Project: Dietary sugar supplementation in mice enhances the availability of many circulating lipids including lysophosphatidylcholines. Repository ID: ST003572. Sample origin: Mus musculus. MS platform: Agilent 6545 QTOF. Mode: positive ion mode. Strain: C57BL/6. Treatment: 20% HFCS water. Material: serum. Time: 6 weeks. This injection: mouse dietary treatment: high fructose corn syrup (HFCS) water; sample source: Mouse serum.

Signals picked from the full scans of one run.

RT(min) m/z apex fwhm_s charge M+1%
17.00 935.6 4.9e2 7 - -
17.00 1001.5 4.6e2 7 - -
17.00 704.5 3.5e2 23 - -
17.01 454.4 4.3e2 5 - -
17.01 788.6 3.8e2 5 - -
17.01 842.6 3.2e2 5 - -
17.02 1087.5 4.2e2 5 - -
17.03 792.6 1.8e3 9 1 60
17.03 934.5 1.4e3 7 - -
17.03 818.6 1.1e3 7 1 54
17.03 651.6 8.7e2 12 - -
17.03 767.6 6.3e2 9 - -
17.03 822.6 6.1e2 13 - -
17.03 1221.8 4.6e2 2 1 108
17.03 775.6 4.6e2 8 - -
17.03 761.6 4.3e2 5 - -
17.04 924.3 1.1e3 5 - -
17.04 486.4 9.1e2 4 1 44
17.04 557.5 3.2e2 4 - -
17.04 742.6 1.2e3 3 - -
17.04 156.1 3.5e2 4 - -
17.04 936.6 3.5e2 8 - -
17.05 926.3 8.1e2 5 - -
17.05 597.5 5.8e2 5 1 57
17.05 563.6 5.4e2 6 - -
17.05 686.6 5.1e2 6 - -
17.05 820.5 3.2e2 6 - -
17.06 346.3 8.7e2 7 - -
17.06 718.6 8.2e2 11 1 57
17.06 418.4 4.3e2 5 - -
17.06 391.3 4.2e2 8 - -
17.06 170.2 4.1e2 4 - -
17.07 790.6 1.4e3 5 1 49
17.07 592.6 8.9e2 5 1 61
17.07 556.5 8.4e2 6 - -
17.07 925.3 7.6e2 5 - -
17.07 263.2 5.7e2 8 - -
17.07 509.5 5.6e2 5 - -
17.07 483.4 4.4e2 4 - -
17.07 247.2 4.1e2 4 - -
17.07 747.6 3.9e2 8 - -
17.08 265.3 6.2e2 8 - -
17.08 427.4 3.2e2 4 - -
17.09 742.6 1.5e3 4 1 53
17.09 777.6 6.2e2 14 1 48
17.09 879.6 5.9e2 7 - -
17.09 383.3 3.6e2 7 - -
17.10 184.1 1.0e3 8 - -
17.10 524.5 6.8e2 4 - -
17.10 744.6 6.2e2 7 - -
17.10 761.6 4.2e2 6 - -
17.10 820.6 3.9e2 3 - -
17.11 892.7 1.9e3 6 1 54
17.11 780.6 1.7e3 8 - -
17.11 753.6 1.6e3 9 1 44
17.11 878.6 1.4e3 6 - -
17.11 831.6 8.7e2 6 - -
17.11 506.5 5.3e2 5 - -
17.11 864.5 3.5e2 16 - -
17.12 816.6 1.3e3 11 - -
17.12 1273.4 7.5e2 5 - -
17.12 832.1 5.7e2 7 - -
17.12 1690.7 3.8e2 4 1 93
17.13 1032.5 1.2e3 10 1 60
17.13 1274.4 1.1e3 5 - -
17.13 1618.2 9.1e2 4 1 96
17.13 369.4 7.0e2 14 - -
17.13 1054.5 6.7e2 12 1 67
17.13 846.1 4.9e2 8 - -
17.13 845.6 4.9e2 9 - -
17.13 1680.2 4.6e2 3 - -
17.13 1248.9 4.3e2 3 - -
17.13 766.6 3.9e2 4 - -
17.13 1640.2 3.2e2 3 1 100
17.14 1273.9 1.2e3 5 1 46
17.14 1690.2 1.0e3 6 1 143
17.14 781.6 6.9e2 9 - -
17.14 1679.7 4.2e2 2 - -
17.14 799.6 1.0e3 8 1 46
17.14 776.6 8.0e2 5 - -
17.14 846.6 4.3e2 6 - -
17.14 894.7 3.2e2 5 - -
17.17 820.6 1.1e3 7 - -
17.17 605.6 6.9e2 6 - -
17.17 817.6 6.6e2 12 - -
17.17 880.7 3.3e2 9 - -
17.18 748.5 3.3e2 5 - -
17.19 726.5 4.7e2 7 - -
17.19 716.4 3.4e2 20 - -
17.19 773.6 1.1e3 2 - -
17.20 821.6 5.7e2 8 - -
17.21 746.5 1.3e3 6 1 46
17.21 744.6 1.0e3 5 - -
17.21 914.5 9.5e2 11 1 76
17.22 882.6 7.0e2 9 1 63
17.22 992.6 5.1e2 12 1 65
17.22 616.5 3.8e2 37 - -
17.23 824.5 5.1e2 8 - -
17.23 484.4 3.3e2 27 - -
17.24 1076.5 3.6e2 10 - -
17.24 917.6 3.1e2 6 - -
17.25 757.6 1.3e3 8 - -
17.25 634.5 5.6e2 5 - -
17.25 665.6 4.8e2 16 1 59
17.25 635.5 4.5e2 3 - -
17.26 694.5 9.9e2 6 1 52
17.27 744.6 1.2e3 5 1 49
17.27 708.5 6.7e2 5 - -
17.27 547.4 6.3e2 6 - -
17.27 766.6 4.5e2 9 - -
17.28 346.3 5.9e2 6 - -
17.29 750.5 1.8e3 8 - -
17.29 809.1 4.1e2 3 - -
17.30 840.5 1.3e3 8 1 57
17.30 819.6 1.2e3 6 - -
17.30 820.1 9.8e2 6 - -
17.30 818.6 7.5e2 7 1 60
17.30 918.5 7.0e2 11 1 59
17.30 650.6 5.1e2 6 - -
17.30 580.5 3.4e2 3 - -
17.31 582.5 1.1e3 6 1 44
17.31 1199.4 5.6e2 6 - -
17.31 617.5 5.3e2 5 - -
17.32 751.5 1.0e3 8 - -
17.32 530.4 6.2e2 6 - -
17.33 980.5 8.4e2 8 1 52
17.33 959.5 7.0e2 10 - -
17.33 1616.2 4.9e2 7 1 90
17.33 844.5 4.0e2 6 - -
17.33 1579.7 3.4e2 4 - -
17.33 799.5 1.8e3 9 1 44
17.33 1200.4 7.4e2 5 - -
17.33 1199.9 7.3e2 6 - -
17.33 1196.9 6.9e2 6 - -
17.33 1191.8 5.5e2 5 1 61
17.33 1261.8 4.6e2 5 - -
17.33 1580.2 3.8e2 5 - -
17.33 484.4 3.3e2 7 - -
17.34 1163.9 1.8e3 5 - -
17.34 1595.2 8.3e2 13 - -
17.34 1205.8 5.5e2 6 - -
17.34 779.6 4.4e2 7 - -
17.34 1610.1 4.0e2 6 1 83
17.35 958.5 1.6e3 8 - -
17.35 1542.7 1.5e3 4 1 78
17.35 804.6 9.1e2 8 1 48
17.35 1196.4 7.0e2 6 1 100
17.35 1192.3 4.8e2 5 - -
17.35 881.5 4.3e2 7 - -
17.35 780.1 4.1e2 5 - -
17.35 1250.8 3.7e2 5 - -
17.35 1576.6 3.6e2 4 - -
17.36 798.6 1.5e3 9 1 53
17.36 788.6 8.2e2 2 - -
17.36 1151.4 7.5e2 6 1 102
17.36 1205.3 7.4e2 5 - -
17.36 1585.1 4.8e2 4 - -
17.36 1577.1 4.0e2 3 - -
17.36 1197.9 4.0e2 4 - -
17.36 1262.3 3.8e2 4 - -
17.36 1532.2 3.7e2 2 - -
17.36 1585.6 3.7e2 3 - -
17.36 1531.7 3.5e2 3 - -
17.36 861.7 3.4e2 4 - -
17.37 1151.9 1.1e3 5 1 39
17.37 813.6 4.5e2 3 - -
17.38 1204.8 5.9e2 5 - -
17.39 673.5 6.9e2 6 1 53
17.39 726.5 4.0e2 12 - -
17.40 1568.2 9.8e2 5 1 62
17.40 1567.7 5.9e2 4 1 96
17.40 1176.4 4.9e2 6 - -
17.40 687.6 4.7e2 10 - -
17.40 1567.2 4.0e2 4 - -
17.40 744.6 3.7e2 5 - -
17.40 1230.4 3.4e2 6 1 118
17.41 1188.4 1.7e3 5 1 26
17.41 1187.4 1.4e3 4 - -
17.41 1176.9 4.6e2 5 - -
17.41 1175.9 3.9e2 4 - -
17.41 758.6 3.8e2 15 - -
17.41 1230.9 3.6e2 7 - -
17.41 1581.2 3.2e2 4 - -
17.42 1187.9 2.0e3 5 1 47
17.42 1221.9 3.8e2 3 - -
17.43 797.1 1.4e3 5 - -
17.43 283.3 5.3e2 6 - -
17.43 700.5 4.4e2 5 - -
17.43 1221.4 3.8e2 2 - -
17.43 1177.4 3.5e2 4 - -
17.43 1212.9 1.7e3 5 - -
17.43 814.5 7.7e2 5 1 56
17.43 1592.7 6.2e2 4 1 71
17.44 796.6 1.6e3 6 - -
17.44 1606.2 4.2e2 4 - -
17.45 184.1 1.7e3 15 - -
17.45 1213.4 1.6e3 5 1 30
17.45 1212.4 1.3e3 5 - -
17.45 1546.2 9.2e2 9 1 92
17.45 890.5 3.9e2 12 - -
